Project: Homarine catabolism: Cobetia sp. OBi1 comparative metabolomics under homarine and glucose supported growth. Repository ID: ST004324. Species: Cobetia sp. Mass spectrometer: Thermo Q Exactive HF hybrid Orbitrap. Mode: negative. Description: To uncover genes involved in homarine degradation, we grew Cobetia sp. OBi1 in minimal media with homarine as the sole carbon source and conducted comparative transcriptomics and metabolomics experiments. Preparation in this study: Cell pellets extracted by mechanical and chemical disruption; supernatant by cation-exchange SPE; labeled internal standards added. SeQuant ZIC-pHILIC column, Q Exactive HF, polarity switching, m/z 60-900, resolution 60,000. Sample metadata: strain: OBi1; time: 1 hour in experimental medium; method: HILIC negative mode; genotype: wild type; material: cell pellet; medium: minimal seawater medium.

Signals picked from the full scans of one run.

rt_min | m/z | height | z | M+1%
4.42 | 131.035 | 1.2e5 | - | -
4.42 | 336.327 | 1.1e5 | - | -
4.42 | 63.999 | 1.0e5 | - | -
4.42 | 146.965 | 5.5e4 | - | -
4.42 | 292.192 | 4.8e4 | - | -
4.42 | 302.867 | 4.7e4 | - | -
4.42 | 189.900 | 3.4e4 | - | -
4.42 | 158.046 | 3.1e4 | - | -
4.44 | 249.977 | 2.1e5 | - | -
4.44 | 112.014 | 6.6e4 | - | -
4.45 | 398.987 | 1.0e5 | - | -
4.45 | 350.072 | 7.7e4 | - | -
4.45 | 249.970 | 7.4e4 | - | -
4.45 | 255.089 | 5.0e4 | - | -
4.45 | 440.806 | 4.9e4 | - | -
4.49 | 76.987 | 1.7e5 | - | -
4.49 | 145.051 | 1.7e5 | - | -
4.49 | 69.008 | 6.1e4 | - | -
4.49 | 115.014 | 4.5e4 | - | -
4.49 | 108.019 | 3.6e4 | - | -
4.50 | 105.045 | 1.6e5 | - | -
4.50 | 131.035 | 1.1e5 | - | -
4.50 | 93.008 | 7.7e4 | - | -
4.50 | 142.899 | 6.4e4 | - | -
4.50 | 158.016 | 4.3e4 | - | -
4.50 | 189.077 | 3.8e4 | - | -
4.52 | 228.070 | 6.4e4 | - | -
4.54 | 129.055 | 6.6e4 | - | -
4.54 | 94.037 | 3.9e4 | - | -
4.55 | 135.097 | 1.4e5 | - | -
4.55 | 61.998 | 1.4e5 | - | -
4.55 | 61.036 | 5.3e4 | - | -
4.55 | 538.172 | 3.2e4 | - | -
4.57 | 86.024 | 2.1e5 | - | -
4.57 | 61.004 | 6.3e4 | - | -
4.57 | 61.005 | 6.2e4 | - | -
4.57 | 138.034 | 4.6e4 | - | -
4.58 | 227.125 | 5.4e4 | - | -
4.58 | 165.040 | 3.2e4 | - | -
4.62 | 261.960 | 2.2e5 | - | -
